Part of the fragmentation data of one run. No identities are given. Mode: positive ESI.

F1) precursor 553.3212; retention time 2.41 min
above 20% of base peak: 440.247, 325.186, 309.149, 244.131, 230.116, 229.155, 211.146, 183.145 | 5-20%: 343.193, 326.187, 267.140, 245.135, 239.140, 213.094, 212.105, 197.126, 147.080, 70.067

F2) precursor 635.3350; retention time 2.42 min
above 20% of base peak: 315.172, 314.170, 229.154, 217.121 | 5-20%: 566.208, 419.232, 391.229, 360.200, 341.181, 317.174, 296.170, 294.182, 279.137, 277.078, 245.125, 196.066, 183.146, 103.057

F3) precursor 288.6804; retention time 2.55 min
above 20% of base peak: 223.156, 206.130, 178.133, 110.073, 93.044, 70.067 | 5-20%: 235.105, 233.132, 227.130, 224.162, 210.066, 197.099, 162.092, 155.056, 122.074, 116.075, 111.080, 83.060

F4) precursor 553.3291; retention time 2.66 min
above 20% of base peak: 439.195, 326.205, 229.154, 211.144 | 5-20%: 440.241, 381.146, 343.210, 327.210, 325.182, 243.128, 230.156, 201.116, 197.125, 195.108, 186.089, 183.149, 167.121, 110.070

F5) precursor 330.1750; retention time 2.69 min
above 20% of base peak: 299.156, 298.153, 270.169, 245.125, 227.107, 217.133, 199.110, 183.114, 169.099, 152.093, 141.102, 120.082, 72.082, 70.065 | 5-20%: 218.136, 137.072, 118.086, 84.047

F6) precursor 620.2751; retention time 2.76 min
above 20% of base peak: 360.193, 263.138, 261.087, 245.128, 217.132, 116.068 | 5-20%: 511.191, 505.223, 361.213, 341.176, 340.124, 294.155, 246.129, 234.099, 233.091, 185.090, 153.076, 86.096

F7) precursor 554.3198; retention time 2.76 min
above 20% of base peak: 552.285, 439.192, 360.192, 327.209, 326.207, 263.133, 229.154, 211.144, 183.145 | 5-20%: 361.179, 325.199, 244.125, 230.151, 227.063, 213.107, 200.144, 199.144, 155.085

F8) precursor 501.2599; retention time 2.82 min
above 20% of base peak: 337.221, 261.123, 252.134, 245.129, 233.132, 230.114, 217.134, 213.091, 183.149, 155.081, 136.078 | 5-20%: 329.184, 301.190, 269.160, 240.170, 231.117, 204.136, 70.065

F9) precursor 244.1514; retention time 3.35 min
above 20% of base peak: 216.097, 202.087, 186.054, 184.077, 176.072, 172.084, 167.089, 162.055, 159.068, 145.061 | 5-20%: 242.165, 211.102, 198.084, 197.085, 183.067, 175.063, 147.067, 110.083

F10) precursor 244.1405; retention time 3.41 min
above 20% of base peak: 198.091, 197.083, 184.077, 176.072, 175.062, 162.054, 159.067, 158.059, 147.063, 130.068 | 5-20%: 242.149, 213.079, 212.106, 183.068, 172.076, 165.068, 154.063, 128.049

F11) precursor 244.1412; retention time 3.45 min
above 20% of base peak: 186.066, 184.077, 172.071, 159.069, 158.065 | 5-20%: 200.067, 198.102, 197.085, 185.077, 183.070, 175.061, 169.080, 168.079, 154.073, 130.077, 129.054, 120.071, 116.054

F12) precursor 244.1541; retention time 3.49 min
above 20% of base peak: 242.152, 184.073, 172.074, 159.069 | 5-20%: 213.107, 212.104, 200.069, 198.093, 196.116, 185.085, 176.072, 173.082, 162.060, 160.074, 154.071, 143.079, 110.070

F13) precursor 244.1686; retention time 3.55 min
above 20% of base peak: 244.170, 184.075, 159.070 | 5-20%: 242.154, 185.083, 175.062, 173.082, 172.074, 162.052, 160.072, 146.056, 130.064 | below 5%: 207.056, 177.037, 173.006, 168.087, 158.060, 117.017

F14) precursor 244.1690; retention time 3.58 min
above 20% of base peak: 244.169, 172.076, 159.067 | 5-20%: 242.157, 184.072, 173.083, 160.070, 158.057 | below 5%: 198.088, 186.067, 185.077, 181.148, 176.080, 175.066, 161.079, 146.106, 144.067, 130.069

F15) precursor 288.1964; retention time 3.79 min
above 20% of base peak: 286.177, 270.184, 184.075, 175.061, 172.078, 159.066, 158.059 | 5-20%: 271.187, 269.173, 200.070, 199.095, 198.094, 186.085, 185.084, 183.073, 173.081, 163.108, 160.076

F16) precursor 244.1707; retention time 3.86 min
above 20% of base peak: 244.170, 159.068 | 5-20%: 242.153, 185.079, 184.075, 173.083, 172.075, 160.073 | below 5%: 198.095, 186.087, 175.064, 174.084, 168.080, 158.065, 146.063, 145.051, 130.064, 120.046

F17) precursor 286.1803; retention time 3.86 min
above 20% of base peak: 286.176, 270.185, 198.091, 184.072 | 5-20%: 244.162, 199.082, 190.083, 188.067, 186.060, 185.083, 183.066, 175.061, 174.050, 172.081, 160.089, 159.067, 146.058, 120.077

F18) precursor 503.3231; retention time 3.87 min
above 20% of base peak: 260.165, 244.169 | 5-20%: 245.171 | below 5%: 277.138, 276.165, 261.166, 259.063, 258.159, 257.169, 255.118, 242.153, 241.223, 190.136, 185.055, 172.073, 162.043, 159.079, 139.036

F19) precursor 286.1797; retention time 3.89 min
above 20% of base peak: 286.178, 198.095, 184.075 | 5-20%: 284.169, 212.110, 199.094, 188.068, 186.058, 185.075, 183.070, 176.066, 175.064, 172.079, 162.057, 160.073, 159.066, 158.057, 146.060

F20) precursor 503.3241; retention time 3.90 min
above 20% of base peak: 260.163, 244.170 | 5-20%: 411.360, 394.079, 371.190, 361.030, 334.131, 263.081, 261.164, 246.176, 245.174, 233.119, 216.123, 197.125, 183.101, 162.060, 159.063, 125.138

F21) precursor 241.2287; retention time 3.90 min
above 20% of base peak: 184.078, 172.076, 159.067 | 5-20%: 214.076, 209.005, 188.068, 186.057, 185.086, 184.155, 173.090, 160.078, 158.057, 156.079, 155.077, 146.060, 120.049 | below 5%: 195.001, 145.045

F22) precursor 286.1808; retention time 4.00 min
above 20% of base peak: 286.177, 198.089, 188.069, 184.076, 183.070, 162.053, 159.067 | 5-20%: 270.189, 200.078, 186.083, 185.077, 175.063, 173.080, 172.073, 161.071, 158.060, 146.059, 130.062

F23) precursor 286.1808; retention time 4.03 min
above 20% of base peak: 286.180, 198.091, 185.082, 184.075, 159.067 | 5-20%: 240.143, 226.121, 212.105, 200.069, 199.094, 183.069, 175.063, 174.056, 172.075, 162.050, 160.073, 158.061, 146.061

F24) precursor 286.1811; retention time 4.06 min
above 20% of base peak: 286.181, 198.090, 184.075, 159.069 | 5-20%: 240.139, 212.107, 200.077, 199.091, 186.083, 185.080, 183.067, 176.073, 175.062, 172.076, 162.055, 160.073, 158.060, 130.068

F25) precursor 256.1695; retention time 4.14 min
above 20% of base peak: 256.170, 188.071, 186.054, 184.075, 175.062 | 5-20%: 202.087, 201.078, 200.072, 187.059, 185.084, 183.067, 174.054, 173.082, 172.077, 168.080, 159.072, 147.067, 146.064

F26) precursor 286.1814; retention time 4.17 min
above 20% of base peak: 286.180, 198.092, 184.075, 159.068 | 5-20%: 284.197, 240.138, 226.121, 212.106, 200.070, 185.083, 183.069, 176.070, 175.062, 172.074, 162.055, 160.072, 158.059, 146.057

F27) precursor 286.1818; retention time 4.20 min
above 20% of base peak: 286.180, 198.091, 184.076, 172.075, 159.068, 158.061 | 5-20%: 212.103, 199.096, 188.071, 186.084, 185.083, 183.068, 175.061, 174.054, 162.055, 160.073, 146.057 | below 5%: 200.100

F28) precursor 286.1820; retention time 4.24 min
above 20% of base peak: 286.180, 198.090, 186.087, 184.075, 172.076, 162.054, 159.069 | 5-20%: 240.138, 226.124, 212.107, 199.096, 185.082, 183.068, 175.065, 174.055, 173.081, 160.073, 158.059

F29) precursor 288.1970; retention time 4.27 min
above 20% of base peak: 288.197, 286.180, 198.093, 159.069 | 5-20%: 186.089, 185.081, 184.076, 183.067, 175.063, 172.076, 162.055, 160.072, 158.060, 146.059 | below 5%: 240.137, 226.123, 212.107, 199.095

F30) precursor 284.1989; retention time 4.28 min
above 20% of base peak: 198.091, 185.083, 184.076, 183.069, 162.054, 159.068, 158.060 | 5-20%: 284.199, 212.107, 199.097, 186.061, 176.071, 175.063, 174.055, 172.075, 160.074, 156.080, 146.058

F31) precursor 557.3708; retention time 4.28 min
above 20% of base peak: 288.198, 286.181, 272.199, 271.188, 270.184 | 5-20%: 313.138, 307.155, 298.212, 294.212, 287.184, 284.200, 273.205, 260.276, 144.103 | below 5%: 401.696, 289.191, 199.081, 175.067

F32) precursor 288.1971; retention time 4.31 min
above 20% of base peak: 288.198, 286.182, 198.091, 159.069 | 5-20%: 186.090, 185.082, 184.076, 183.069, 172.076, 162.056, 160.073, 158.061 | below 5%: 226.123, 212.107, 199.097, 188.071, 176.069, 175.063

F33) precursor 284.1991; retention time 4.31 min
above 20% of base peak: 198.091, 184.074, 183.066, 159.068 | 5-20%: 240.140, 226.126, 212.108, 202.086, 199.097, 186.062, 185.083, 175.061, 174.059, 172.076, 162.056, 160.074, 158.060, 146.059

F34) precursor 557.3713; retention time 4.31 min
above 20% of base peak: 288.192, 286.179, 272.200, 270.184 | 5-20%: 307.189, 300.197, 289.206, 287.184, 273.205, 271.185, 226.113, 186.089, 162.052 | below 5%: 503.826, 272.111, 211.139, 185.078, 172.075

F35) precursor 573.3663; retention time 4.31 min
above 20% of base peak: 288.196, 286.180 | 5-20%: 289.198, 287.182, 272.215, 198.095 | below 5%: 534.319, 387.829, 384.172, 315.161, 311.213, 298.217, 296.195, 268.172, 265.195, 182.137, 158.060, 144.042

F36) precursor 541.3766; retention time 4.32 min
above 20% of base peak: 272.199, 270.187 | 5-20%: 286.183, 273.202, 271.190 | below 5%: 465.193, 398.865, 357.178, 288.205, 271.291, 259.106, 257.139, 227.130, 225.089, 224.114, 186.101, 185.083, 159.112

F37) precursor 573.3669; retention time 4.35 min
above 20% of base peak: 288.196, 286.180 | 5-20%: 287.186

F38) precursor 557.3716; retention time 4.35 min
above 20% of base peak: 288.194, 287.186, 286.179, 272.201, 270.186 | 5-20%: 273.205, 271.189, 159.064 | below 5%: 472.688, 290.203, 289.193, 269.263, 198.101, 185.089, 184.075, 168.079, 160.070, 140.069

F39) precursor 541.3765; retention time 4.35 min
above 20% of base peak: 286.180, 272.200, 270.185 | 5-20%: 288.197, 284.197, 273.206, 271.188 | below 5%: 384.210, 343.175, 341.925, 303.125, 274.207, 269.276, 257.078, 199.046, 163.043, 156.047, 127.078

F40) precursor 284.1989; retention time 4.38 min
above 20% of base peak: 284.195, 212.108, 198.091, 186.059, 185.079, 184.074, 183.069, 175.062, 172.076, 162.055, 160.074, 159.068, 158.060 | 5-20%: 240.141, 202.084, 174.054, 173.080, 146.058

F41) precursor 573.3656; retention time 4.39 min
above 20% of base peak: 288.196, 286.180 | 5-20%: 289.198, 287.193, 282.030, 160.070 | below 5%: 507.695, 359.108, 299.131, 294.136, 291.148, 284.182, 273.205, 252.084, 187.108, 185.082, 172.069, 133.074

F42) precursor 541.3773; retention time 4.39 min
above 20% of base peak: 272.201, 271.189, 270.186 | 5-20%: 273.202, 269.263, 185.082 | below 5%: 450.260, 421.309, 358.987, 327.892, 312.146, 286.188, 216.095, 199.018, 198.084, 184.099, 159.079, 153.170

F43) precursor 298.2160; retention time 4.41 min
above 20% of base peak: 298.216, 172.076, 159.068 | 5-20%: 296.198, 216.109, 198.090, 184.075, 175.064, 173.079, 160.071, 158.054, 146.057 | below 5%: 212.113, 200.103, 196.074, 186.086, 185.080, 105.079

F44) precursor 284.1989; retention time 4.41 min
above 20% of base peak: 284.197, 212.106, 198.091, 184.074, 183.068, 175.063, 172.075, 159.068, 158.060 | 5-20%: 199.100, 188.071, 186.067, 185.087, 174.052, 173.080, 162.057, 160.074, 146.059

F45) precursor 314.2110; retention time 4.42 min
above 20% of base peak: 314.208, 184.075, 172.075, 159.068 | 5-20%: 230.118, 227.091, 216.101, 210.084, 202.081, 198.094, 196.077, 189.079, 188.068, 185.080, 176.074, 174.089, 156.079, 146.061

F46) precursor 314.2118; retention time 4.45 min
above 20% of base peak: 314.212, 312.195, 296.200, 196.080, 186.093, 184.074, 172.077, 162.055, 159.070, 158.061 | 5-20%: 216.097, 198.088, 195.072, 188.075, 183.064, 175.054, 160.071, 155.069

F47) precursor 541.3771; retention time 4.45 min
above 20% of base peak: 272.201, 270.186 | 5-20%: 273.202, 271.188

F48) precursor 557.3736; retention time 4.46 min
above 20% of base peak: 288.195, 272.201, 271.185, 270.185 | 5-20%: 289.200, 286.181, 285.204, 284.197, 273.204 | below 5%: 300.206, 288.057, 287.183, 201.110, 199.099, 184.068, 172.077, 162.055, 160.078

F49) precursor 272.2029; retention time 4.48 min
above 20% of base peak: 272.202, 172.077, 159.069 | 5-20%: 270.185, 185.082, 184.076, 160.072 | below 5%: 198.092, 186.089, 175.063, 174.085, 173.082, 168.081, 158.059, 146.058, 130.067

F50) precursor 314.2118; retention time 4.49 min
above 20% of base peak: 314.210, 172.074, 159.068 | 5-20%: 296.202, 240.135, 212.101, 202.085, 199.091, 198.090, 188.071, 186.090, 185.085, 184.073, 175.066, 174.049, 162.057, 160.073, 158.059

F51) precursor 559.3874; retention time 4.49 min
above 20% of base peak: 289.199, 288.196, 273.208, 272.200, 270.184 | 5-20%: 271.191 | below 5%: 304.034, 302.170, 290.210, 274.207, 199.099, 185.082, 162.060, 144.991

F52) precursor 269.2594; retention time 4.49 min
above 20% of base peak: 186.091, 185.083, 184.076, 172.075, 159.068 | 5-20%: 198.089, 173.084, 168.081, 160.075 | below 5%: 199.099, 183.067, 169.087, 158.060, 145.051

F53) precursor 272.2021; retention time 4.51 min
above 20% of base peak: 272.202, 270.187, 184.076, 172.075, 159.069 | 5-20%: 185.083, 175.064, 173.083, 160.073 | below 5%: 214.126, 198.090, 188.071, 186.086, 168.082, 147.068, 146.058, 130.066, 120.048

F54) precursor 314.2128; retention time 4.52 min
above 20% of base peak: 314.211, 184.075, 172.075, 159.068 | 5-20%: 296.200, 216.098, 212.106, 210.089, 200.102, 198.091, 196.076, 186.090, 185.080, 175.061, 174.057, 162.055, 160.075, 158.062

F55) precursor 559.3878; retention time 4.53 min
above 20% of base peak: 289.197, 288.194, 272.201, 271.190, 270.184 | 5-20%: 504.826, 318.279, 312.011, 310.196, 298.213, 286.188, 273.198, 235.105, 214.991, 198.048, 159.079, 137.000, 110.974

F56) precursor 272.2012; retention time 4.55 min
above 20% of base peak: 272.201, 270.185, 184.075, 172.076, 159.069 | 5-20%: 186.083, 185.084, 160.075 | below 5%: 199.097, 198.090, 188.070, 187.089, 175.062, 173.081, 168.080, 158.060, 147.068, 146.062

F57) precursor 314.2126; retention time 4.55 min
above 20% of base peak: 314.211, 184.075, 172.075, 159.069 | 5-20%: 296.202, 216.101, 202.088, 198.091, 188.069, 186.090, 185.080, 183.070, 176.067, 175.062, 173.081, 162.054, 160.073, 158.061

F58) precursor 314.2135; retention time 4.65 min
above 20% of base peak: 314.212, 198.092, 184.076, 175.064, 172.076, 160.074, 159.068, 158.060 | 5-20%: 312.196, 296.201, 216.103, 196.076, 188.071, 186.087, 185.083, 176.072, 173.082, 162.055

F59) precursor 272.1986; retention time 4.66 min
above 20% of base peak: 272.201, 270.185, 185.083, 184.076, 159.069 | 5-20%: 175.066, 172.076, 160.072 | below 5%: 210.103, 200.108, 198.090, 188.074, 173.081, 169.088, 168.083, 158.061, 147.061, 146.060

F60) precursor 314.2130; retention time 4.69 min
above 20% of base peak: 314.211, 184.076, 172.075, 159.070 | 5-20%: 296.202, 216.103, 212.107, 198.094, 188.070, 185.084, 183.069, 176.069, 175.062, 174.057, 173.083, 162.056, 160.074, 158.061

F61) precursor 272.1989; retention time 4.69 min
above 20% of base peak: 272.200, 270.186, 184.074, 172.078, 159.068 | 5-20%: 185.084, 173.081, 160.073 | below 5%: 212.119, 198.089, 176.063, 175.064, 170.109, 169.080, 168.079, 166.060, 146.060, 105.033

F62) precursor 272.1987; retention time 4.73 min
above 20% of base peak: 272.200, 270.185, 185.084, 184.076, 172.074, 159.068 | 5-20%: 188.073, 186.083, 175.061, 160.074 | below 5%: 261.161, 212.075, 198.087, 187.063, 173.077, 170.059, 161.079, 146.055

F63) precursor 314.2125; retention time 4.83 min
above 20% of base peak: 314.212, 175.062 | 5-20%: 312.230, 212.103, 198.092, 188.073, 184.075, 176.069, 174.057, 172.074, 162.054, 159.067, 146.057 | below 5%: 296.198, 199.091, 185.080, 158.061, 147.061

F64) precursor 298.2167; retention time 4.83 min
above 20% of base peak: 298.217, 159.069 | 5-20%: 296.201, 186.091, 185.084, 184.073, 173.083, 172.075 | below 5%: 210.090, 209.085, 198.093, 197.074, 183.065, 175.064, 174.053, 168.082, 160.071, 130.069

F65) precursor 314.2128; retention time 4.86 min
above 20% of base peak: 314.211 | 5-20%: 312.230, 198.091, 188.071, 184.077, 175.064, 174.057, 172.074, 162.056, 160.076, 159.067, 146.061 | below 5%: 212.104, 202.086, 189.072, 186.062, 183.069, 176.067

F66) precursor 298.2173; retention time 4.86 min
above 20% of base peak: 298.216, 185.083, 184.076, 159.069 | 5-20%: 296.199, 211.095, 186.089, 172.075 | below 5%: 214.122, 210.091, 198.091, 183.066, 175.064, 173.083, 170.057, 168.080, 160.077, 158.063

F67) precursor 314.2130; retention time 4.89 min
above 20% of base peak: 314.211, 175.064, 159.069 | 5-20%: 312.228, 198.092, 188.070, 184.074, 183.066, 176.068, 174.057, 172.075, 162.056, 160.073, 158.058, 146.061 | below 5%: 212.109, 173.084, 147.067

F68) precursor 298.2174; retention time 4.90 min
above 20% of base peak: 298.217, 184.075, 159.068 | 5-20%: 185.084, 173.081, 172.075, 168.080 | below 5%: 296.204, 214.116, 210.091, 199.095, 198.089, 187.088, 186.087, 169.083, 160.072, 158.058, 146.061

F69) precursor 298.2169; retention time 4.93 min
above 20% of base peak: 298.216, 184.075, 159.067 | 5-20%: 186.086, 185.084, 172.077 | below 5%: 296.206, 271.186, 216.126, 214.113, 198.090, 187.096, 175.056, 174.054, 173.083, 168.080, 160.069, 130.058

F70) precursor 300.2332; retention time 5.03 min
above 20% of base peak: 300.233, 298.217 | 5-20%: 185.084, 184.076, 172.075, 159.069 | below 5%: 198.091, 186.090, 173.081, 168.082, 160.073

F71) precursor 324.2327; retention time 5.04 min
above 20% of base peak: 324.231, 198.092, 184.077, 172.074, 159.065 | 5-20%: 214.113, 211.096, 200.105, 199.097, 197.090, 190.029, 185.083, 183.072, 173.082, 168.077 | below 5%: 160.073, 130.972, 108.956

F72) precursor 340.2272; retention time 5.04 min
above 20% of base peak: 340.228, 198.091, 196.077, 188.066, 184.075, 172.073, 159.069, 158.056 | 5-20%: 324.232, 252.138, 238.131, 210.090, 202.083, 186.065, 185.080, 183.076, 176.075, 162.049

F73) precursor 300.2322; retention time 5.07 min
above 20% of base peak: 300.231, 298.218, 184.075, 172.076, 159.068 | 5-20%: 186.084, 185.082 | below 5%: 228.140, 214.091, 200.085, 198.088, 176.074, 175.062, 173.086, 170.068, 168.078, 160.072, 146.068

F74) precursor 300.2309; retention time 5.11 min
above 20% of base peak: 300.231, 298.215, 172.076, 159.070 | 5-20%: 185.082, 184.076 | below 5%: 214.089, 202.042, 199.077, 198.090, 187.061, 175.063, 173.084, 161.071, 160.076, 146.067, 145.053, 119.046

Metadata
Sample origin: Pseudomonas aeruginosa
Mass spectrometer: microTOF LC
Preparation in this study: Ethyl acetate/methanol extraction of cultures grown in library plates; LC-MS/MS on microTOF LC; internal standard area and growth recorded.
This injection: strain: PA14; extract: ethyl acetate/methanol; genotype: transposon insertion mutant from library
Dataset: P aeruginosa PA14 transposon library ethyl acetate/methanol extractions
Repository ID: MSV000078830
